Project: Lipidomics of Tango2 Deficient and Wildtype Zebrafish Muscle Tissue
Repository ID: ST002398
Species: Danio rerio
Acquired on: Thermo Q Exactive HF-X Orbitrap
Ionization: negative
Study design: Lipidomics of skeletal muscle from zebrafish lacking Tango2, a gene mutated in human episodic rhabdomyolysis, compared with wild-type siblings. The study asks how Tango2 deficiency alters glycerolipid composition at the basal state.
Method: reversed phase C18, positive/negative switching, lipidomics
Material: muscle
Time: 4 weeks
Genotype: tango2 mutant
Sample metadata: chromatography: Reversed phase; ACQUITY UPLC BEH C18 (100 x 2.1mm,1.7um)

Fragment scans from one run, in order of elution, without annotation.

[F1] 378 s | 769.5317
BEGIN PEAKS
769.532;49%
528.893;5%
356.987;5%
255.233;100%
219.100;22%
54.945;4%
END PEAKS

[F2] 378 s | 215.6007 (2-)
BEGIN PEAKS
170.871;4%
157.863;27%
126.880;9%
125.873;100%
END PEAKS

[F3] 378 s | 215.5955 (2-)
BEGIN PEAKS
194.988;5%
157.863;29%
126.880;8%
125.872;100%
END PEAKS

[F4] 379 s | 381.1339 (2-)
BEGIN PEAKS
381.137;100%
360.998;6%
340.990;16%
320.999;7%
301.701;6%
300.993;4%
240.066;12%
216.409;28%
208.077;12%
154.054;10%
126.881;9%
125.873;4%
96.959;14%
60.696;6%
END PEAKS

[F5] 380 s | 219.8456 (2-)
BEGIN PEAKS
237.856;1%
219.846;100%
202.887;2%
201.880;1%
201.835;1%
184.876;1%
160.842;10%
159.893;1%
129.867;2%
END PEAKS

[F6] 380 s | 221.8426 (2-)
BEGIN PEAKS
221.843;100%
219.846;1%
204.884;1%
203.876;1%
203.832;3%
202.887;1%
186.872;1%
184.875;1%
176.837;2%
162.839;15%
END PEAKS

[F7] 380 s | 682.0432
BEGIN PEAKS
682.043;57%
650.059;6%
472.106;5%
453.034;100%
452.038;6%
387.023;4%
239.013;5%
229.010;5%
213.014;31%
160.841;5%
143.011;18%
92.995;5%
60.926;4%
60.922;6%
END PEAKS

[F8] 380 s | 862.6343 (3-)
BEGIN PEAKS
219.384;100%
END PEAKS

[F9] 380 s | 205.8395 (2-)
BEGIN PEAKS
161.849;27%
160.842;28%
157.863;25%
125.872;100%
END PEAKS

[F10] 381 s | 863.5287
BEGIN PEAKS
702.198;88%
309.990;43%
281.345;45%
213.014;100%
157.107;47%
60.925;77%
60.921;75%
END PEAKS

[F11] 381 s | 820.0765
BEGIN PEAKS
820.070;63%
659.901;9%
215.779;100%
215.754;12%
140.099;10%
END PEAKS

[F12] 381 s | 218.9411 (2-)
BEGIN PEAKS
202.887;14%
201.880;11%
201.834;28%
199.000;20%
198.982;16%
190.992;10%
184.876;10%
178.992;14%
175.037;12%
174.990;35%
170.987;12%
160.842;100%
154.992;9%
129.866;20%
END PEAKS

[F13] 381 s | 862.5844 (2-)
BEGIN PEAKS
740.595;42%
702.132;71%
610.431;43%
435.019;40%
213.014;100%
120.054;40%
99.151;36%
81.019;44%
70.574;41%
60.920;63%
END PEAKS

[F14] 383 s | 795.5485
BEGIN PEAKS
795.549;41%
539.373;5%
513.290;9%
282.735;5%
281.249;100%
224.974;6%
220.244;5%
185.078;4%
END PEAKS

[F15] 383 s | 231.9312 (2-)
BEGIN PEAKS
187.941;52%
186.935;30%
181.897;23%
175.942;68%
159.860;29%
144.923;17%
143.952;33%
142.943;24%
129.936;26%
127.870;100%
116.928;33%
115.920;50%
100.933;23%
99.925;60%
END PEAKS

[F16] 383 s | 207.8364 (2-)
BEGIN PEAKS
216.155;7%
207.838;5%
163.846;40%
162.839;39%
159.860;24%
157.863;14%
127.870;100%
125.872;50%
END PEAKS

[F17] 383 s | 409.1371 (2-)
BEGIN PEAKS
409.138;100%
388.991;4%
368.981;6%
357.639;3%
333.857;3%
301.660;5%
216.161;10%
216.134;17%
188.067;3%
126.880;46%
125.873;16%
98.245;3%
60.721;4%
60.718;4%
END PEAKS

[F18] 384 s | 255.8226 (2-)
BEGIN PEAKS
219.845;100%
END PEAKS

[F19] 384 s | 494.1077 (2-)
BEGIN PEAKS
494.109;18%
474.003;11%
458.130;79%
456.133;30%
362.190;12%
256.365;11%
222.850;100%
220.854;49%
204.838;23%
184.876;14%
97.958;10%
70.103;10%
60.928;26%
60.112;10%
END PEAKS

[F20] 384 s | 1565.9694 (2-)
BEGIN PEAKS
886.922;11%
588.602;10%
577.579;9%
328.249;9%
301.657;16%
290.450;9%
273.530;10%
235.378;11%
215.590;16%
215.565;100%
END PEAKS

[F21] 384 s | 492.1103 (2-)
BEGIN PEAKS
456.131;61%
347.636;7%
220.853;100%
215.574;54%
215.546;32%
214.294;7%
202.887;15%
202.843;9%
184.877;9%
96.959;57%
86.935;7%
74.913;8%
60.793;12%
60.789;13%
END PEAKS

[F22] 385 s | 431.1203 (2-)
BEGIN PEAKS
431.119;16%
411.005;19%
390.988;10%
231.075;100%
231.010;7%
199.037;69%
187.097;5%
173.058;34%
171.056;7%
162.838;17%
160.842;24%
143.050;5%
125.097;4%
60.924;10%
END PEAKS

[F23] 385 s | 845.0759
BEGIN PEAKS
845.072;20%
395.485;10%
301.705;18%
215.945;100%
90.115;9%
72.891;9%
END PEAKS

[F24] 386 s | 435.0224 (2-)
BEGIN PEAKS
435.023;100%
415.022;3%
395.011;1%
374.991;1%
367.020;1%
347.012;2%
345.016;1%
327.008;3%
306.999;1%
301.655;1%
164.835;1%
126.880;1%
60.923;1%
58.452;1%
END PEAKS

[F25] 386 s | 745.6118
BEGIN PEAKS
643.631;23%
567.594;23%
219.085;100%
75.891;21%
END PEAKS

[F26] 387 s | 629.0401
BEGIN PEAKS
629.040;100%
586.567;2%
352.140;2%
219.022;7%
82.094;1%
61.895;1%
59.958;1%
END PEAKS

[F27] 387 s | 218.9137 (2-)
BEGIN PEAKS
202.887;13%
201.879;12%
201.835;33%
199.000;26%
198.982;20%
190.992;14%
184.876;12%
178.992;15%
174.989;53%
170.987;14%
160.842;100%
132.990;11%
129.866;23%
127.869;11%
END PEAKS

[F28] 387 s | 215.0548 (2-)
BEGIN PEAKS
219.115;8%
194.987;16%
186.897;4%
182.859;12%
170.871;4%
166.992;9%
157.862;29%
126.880;7%
125.872;100%
122.893;5%
END PEAKS

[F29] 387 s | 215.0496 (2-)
BEGIN PEAKS
219.014;6%
194.988;15%
182.860;11%
170.871;5%
166.992;8%
157.863;25%
126.880;7%
125.872;100%
122.894;6%
END PEAKS

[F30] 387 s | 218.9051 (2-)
BEGIN PEAKS
202.887;18%
201.879;15%
201.834;36%
198.999;28%
198.981;28%
190.992;17%
184.875;14%
178.993;23%
174.990;43%
170.987;16%
160.842;100%
132.990;13%
129.866;21%
128.870;12%
END PEAKS

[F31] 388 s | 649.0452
BEGIN PEAKS
649.047;100%
629.041;3%
580.053;2%
435.023;19%
387.024;2%
367.018;2%
347.010;2%
234.258;2%
215.198;11%
215.172;10%
213.016;2%
165.128;1%
54.959;1%
52.080;1%
END PEAKS

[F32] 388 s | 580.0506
BEGIN PEAKS
580.050;100%
560.045;2%
559.039;2%
491.048;2%
367.035;10%
283.728;1%
283.274;1%
111.118;1%
60.925;2%
56.959;1%
END PEAKS

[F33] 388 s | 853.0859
BEGIN PEAKS
853.090;58%
712.452;12%
279.057;11%
216.102;100%
213.015;19%
65.885;12%
END PEAKS

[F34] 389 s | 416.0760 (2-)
BEGIN PEAKS
416.078;30%
381.105;4%
216.082;13%
162.838;4%
160.842;100%
END PEAKS

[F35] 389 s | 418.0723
BEGIN PEAKS
418.075;32%
216.073;16%
162.839;100%
160.841;5%
END PEAKS

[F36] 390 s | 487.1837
BEGIN PEAKS
487.184;56%
287.299;4%
259.107;100%
256.709;4%
173.058;8%
85.040;6%
73.040;71%
60.930;6%
60.927;7%
END PEAKS

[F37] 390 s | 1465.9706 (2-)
BEGIN PEAKS
723.001;71%
709.260;92%
655.029;75%
466.771;73%
301.724;100%
210.435;61%
128.834;65%
END PEAKS

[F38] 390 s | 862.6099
BEGIN PEAKS
659.136;30%
488.357;27%
424.302;28%
219.111;100%
213.015;45%
82.012;26%
END PEAKS

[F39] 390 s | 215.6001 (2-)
BEGIN PEAKS
194.988;5%
170.871;4%
157.863;27%
126.880;7%
125.872;100%
END PEAKS

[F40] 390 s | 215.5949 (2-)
BEGIN PEAKS
170.870;5%
157.863;28%
126.880;7%
125.872;100%
END PEAKS

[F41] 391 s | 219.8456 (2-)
BEGIN PEAKS
219.845;100%
202.887;2%
201.879;1%
201.835;2%
184.876;1%
160.842;9%
159.893;1%
129.867;2%
END PEAKS

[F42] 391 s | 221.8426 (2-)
BEGIN PEAKS
221.842;100%
219.846;1%
204.884;1%
203.876;1%
203.832;3%
202.887;1%
201.879;1%
186.873;1%
176.837;2%
162.839;14%
60.927;1%
END PEAKS

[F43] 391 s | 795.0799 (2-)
BEGIN PEAKS
795.081;100%
652.018;3%
301.663;4%
281.250;13%
252.881;3%
215.266;28%
215.240;8%
167.279;2%
END PEAKS

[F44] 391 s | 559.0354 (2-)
BEGIN PEAKS
559.036;100%
539.029;3%
478.990;2%
471.018;2%
257.983;2%
215.266;7%
215.240;22%
123.817;2%
80.822;2%
71.460;2%
60.856;3%
60.853;4%
54.303;2%
53.804;2%
END PEAKS

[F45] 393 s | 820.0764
BEGIN PEAKS
820.076;100%
624.417;15%
507.174;16%
430.966;14%
379.353;17%
324.091;14%
219.013;58%
168.121;14%
85.117;14%
61.030;14%
END PEAKS

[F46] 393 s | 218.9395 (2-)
BEGIN PEAKS
202.887;14%
201.879;14%
201.835;38%
199.000;25%
198.982;19%
184.877;13%
178.993;21%
175.037;11%
174.989;45%
170.987;15%
161.856;10%
160.842;100%
129.866;19%
127.869;11%
END PEAKS

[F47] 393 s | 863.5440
BEGIN PEAKS
605.004;12%
413.465;13%
381.305;13%
346.098;11%
215.793;36%
215.767;100%
213.014;27%
103.905;12%
END PEAKS

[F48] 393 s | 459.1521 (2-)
BEGIN PEAKS
459.152;28%
245.091;100%
215.873;18%
END PEAKS

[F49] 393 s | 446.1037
BEGIN PEAKS
446.105;36%
215.872;9%
215.846;21%
164.835;6%
162.839;100%
160.841;5%
END PEAKS

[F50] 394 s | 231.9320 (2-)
BEGIN PEAKS
219.047;26%
187.942;53%
186.935;42%
181.898;25%
175.942;79%
159.859;30%
143.951;40%
142.943;29%
129.936;27%
127.869;100%
116.928;44%
115.920;49%
100.933;30%
99.925;72%
END PEAKS

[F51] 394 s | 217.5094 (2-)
BEGIN PEAKS
181.897;5%
172.992;15%
159.860;28%
158.846;5%
145.027;8%
128.877;8%
127.870;100%
END PEAKS

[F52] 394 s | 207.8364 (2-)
BEGIN PEAKS
216.791;4%
163.847;42%
162.839;42%
159.860;28%
157.863;14%
127.870;100%
125.872;54%
END PEAKS

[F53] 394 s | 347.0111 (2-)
BEGIN PEAKS
361.675;3%
347.012;100%
327.007;30%
307.003;12%
301.704;5%
286.993;5%
278.985;3%
250.680;3%
216.773;23%
189.103;3%
143.889;3%
95.332;2%
90.851;2%
60.668;3%
END PEAKS

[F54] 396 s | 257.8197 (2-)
BEGIN PEAKS
221.842;100%
219.845;49%
END PEAKS

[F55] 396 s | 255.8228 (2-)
BEGIN PEAKS
219.845;100%
END PEAKS

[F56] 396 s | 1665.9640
BEGIN PEAKS
1013.232;24%
352.943;24%
316.415;26%
310.501;24%
260.693;23%
219.030;100%
216.461;23%
148.774;23%
END PEAKS

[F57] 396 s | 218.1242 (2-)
BEGIN PEAKS
181.897;5%
174.990;5%
159.860;26%
158.846;5%
128.878;9%
127.869;100%
END PEAKS

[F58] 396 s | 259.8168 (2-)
BEGIN PEAKS
223.840;65%
221.843;100%
218.069;5%
END PEAKS

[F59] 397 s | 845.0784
BEGIN PEAKS
845.074;39%
831.134;14%
684.720;13%
624.990;14%
472.928;14%
433.840;13%
215.994;46%
215.968;100%
END PEAKS

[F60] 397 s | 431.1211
BEGIN PEAKS
431.116;15%
411.006;10%
390.994;11%
231.101;5%
231.075;100%
231.011;8%
215.957;24%
215.930;14%
199.037;71%
173.058;41%
171.056;5%
162.839;21%
160.841;30%
143.049;5%
END PEAKS

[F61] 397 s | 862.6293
BEGIN PEAKS
686.929;63%
478.701;45%
475.522;44%
213.016;100%
150.030;51%
END PEAKS

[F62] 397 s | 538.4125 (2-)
BEGIN PEAKS
519.011;9%
399.264;6%
215.328;79%
160.843;6%
116.675;7%
106.082;6%
105.806;6%
101.815;6%
99.008;100%
96.169;5%
60.833;12%
60.289;6%
END PEAKS

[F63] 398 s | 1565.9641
BEGIN PEAKS
1053.016;38%
799.448;39%
551.813;42%
474.024;45%
317.996;35%
310.689;41%
219.130;90%
219.105;100%
143.913;40%
END PEAKS

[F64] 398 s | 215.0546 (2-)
BEGIN PEAKS
219.142;8%
194.988;18%
186.898;5%
182.860;17%
166.992;11%
157.862;29%
128.995;5%
126.881;6%
125.872;100%
122.894;6%
END PEAKS

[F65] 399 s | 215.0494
BEGIN PEAKS
5603.271;100%
3439.830;73%
2811.060;66%
1381.695;55%
534.567;59%
END PEAKS

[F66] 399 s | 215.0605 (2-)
BEGIN PEAKS
219.102;8%
194.988;17%
182.860;11%
170.871;6%
166.993;8%
157.863;26%
126.880;8%
125.873;100%
122.894;5%
END PEAKS

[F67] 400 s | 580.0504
BEGIN PEAKS
580.050;100%
560.045;2%
559.036;2%
511.047;1%
491.047;2%
400.773;1%
367.036;10%
347.032;1%
73.977;1%
60.923;2%
END PEAKS

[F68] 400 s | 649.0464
BEGIN PEAKS
649.046;100%
629.041;2%
602.109;1%
580.047;2%
435.025;18%
434.025;2%
387.024;2%
367.017;2%
356.335;1%
347.012;2%
268.717;1%
240.797;1%
219.109;7%
213.015;3%
END PEAKS

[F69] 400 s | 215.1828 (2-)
BEGIN PEAKS
194.988;12%
182.859;8%
166.992;6%
157.863;29%
126.880;7%
125.872;100%
122.894;4%
END PEAKS

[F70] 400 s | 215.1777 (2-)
BEGIN PEAKS
194.988;11%
182.860;9%
166.992;6%
157.863;27%
126.880;8%
125.873;100%
END PEAKS

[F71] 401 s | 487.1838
BEGIN PEAKS
487.182;54%
446.990;5%
259.107;100%
219.103;14%
173.058;9%
85.040;7%
73.040;77%
END PEAKS

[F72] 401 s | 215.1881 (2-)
BEGIN PEAKS
194.987;10%
182.859;8%
166.992;6%
157.863;28%
126.881;7%
125.873;100%
END PEAKS

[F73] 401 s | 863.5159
BEGIN PEAKS
701.812;60%
693.421;38%
558.669;38%
526.418;39%
497.214;42%
435.025;74%
213.014;100%
60.922;90%
60.918;36%
END PEAKS

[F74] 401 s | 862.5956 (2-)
BEGIN PEAKS
311.426;20%
301.661;23%
272.634;20%
219.497;100%
213.014;48%
212.318;21%
135.318;18%
121.710;20%
102.053;19%
97.407;18%
95.594;20%
71.306;20%
60.560;27%
END PEAKS

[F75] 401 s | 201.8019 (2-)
BEGIN PEAKS
219.846;8%
201.802;79%
166.833;31%
164.836;100%
159.893;12%
141.868;6%
END PEAKS

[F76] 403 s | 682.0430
BEGIN PEAKS
682.046;48%
650.054;8%
453.034;100%
408.145;5%
239.011;6%
229.009;6%
215.997;21%
215.970;21%
213.014;39%
160.842;7%
143.011;26%
92.995;5%
84.053;4%
69.086;4%
END PEAKS

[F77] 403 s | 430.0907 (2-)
BEGIN PEAKS
430.089;27%
215.971;19%
160.842;100%
60.740;5%
END PEAKS

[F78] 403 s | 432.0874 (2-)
BEGIN PEAKS
432.089;30%
301.657;5%
232.079;7%
231.075;5%
200.041;5%
162.839;100%
160.842;5%
60.924;5%
END PEAKS

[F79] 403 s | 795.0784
BEGIN PEAKS
795.081;100%
702.201;31%
598.591;32%
484.531;29%
301.706;60%
255.827;25%
213.016;50%
163.178;26%
95.122;29%
60.919;56%
END PEAKS

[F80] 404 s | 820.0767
BEGIN PEAKS
820.078;79%
455.208;8%
260.947;9%
259.953;8%
215.775;100%
END PEAKS

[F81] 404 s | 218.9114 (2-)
BEGIN PEAKS
215.572;69%
201.835;35%
198.999;27%
198.982;22%
178.993;26%
175.037;14%
174.989;64%
170.987;16%
160.842;100%
158.893;13%
129.867;22%
127.869;13%
61.987;12%
60.792;12%
END PEAKS

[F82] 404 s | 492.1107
BEGIN PEAKS
492.114;9%
456.134;62%
437.089;6%
221.843;11%
220.853;100%
217.867;7%
215.879;73%
202.887;15%
202.841;13%
184.876;12%
160.896;6%
120.117;6%
99.998;7%
96.959;19%
END PEAKS

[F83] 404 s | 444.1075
BEGIN PEAKS
444.108;39%
301.704;4%
215.887;4%
215.862;19%
162.839;18%
160.842;100%
END PEAKS

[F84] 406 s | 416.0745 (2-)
BEGIN PEAKS
416.080;30%
219.061;4%
162.839;5%
160.842;100%
END PEAKS

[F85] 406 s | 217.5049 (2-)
BEGIN PEAKS
181.897;4%
172.993;15%
172.868;4%
159.860;29%
158.846;4%
145.026;7%
128.877;10%
127.870;100%
END PEAKS

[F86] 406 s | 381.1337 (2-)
BEGIN PEAKS
381.136;100%
360.994;9%
340.990;15%
320.994;4%
300.991;3%
240.067;9%
218.691;13%
208.076;15%
154.053;13%
96.959;12%
84.191;4%
79.489;3%
69.545;3%
60.581;6%
END PEAKS

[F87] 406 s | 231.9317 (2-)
BEGIN PEAKS
218.668;22%
187.942;39%
186.934;34%
181.897;24%
175.942;65%
159.860;25%
143.952;29%
142.943;19%
129.936;28%
127.869;100%
116.928;34%
115.920;44%
100.933;29%
99.925;63%
END PEAKS

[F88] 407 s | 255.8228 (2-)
BEGIN PEAKS
219.846;100%
END PEAKS

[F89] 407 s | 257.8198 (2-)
BEGIN PEAKS
221.843;100%
219.846;48%
END PEAKS

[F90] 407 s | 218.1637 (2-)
BEGIN PEAKS
215.258;20%
198.982;4%
181.897;5%
174.990;7%
159.860;28%
158.846;5%
128.878;8%
127.869;100%
END PEAKS

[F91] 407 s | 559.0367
BEGIN PEAKS
559.036;100%
539.023;2%
256.023;2%
150.029;2%
124.160;2%
60.048;2%
END PEAKS
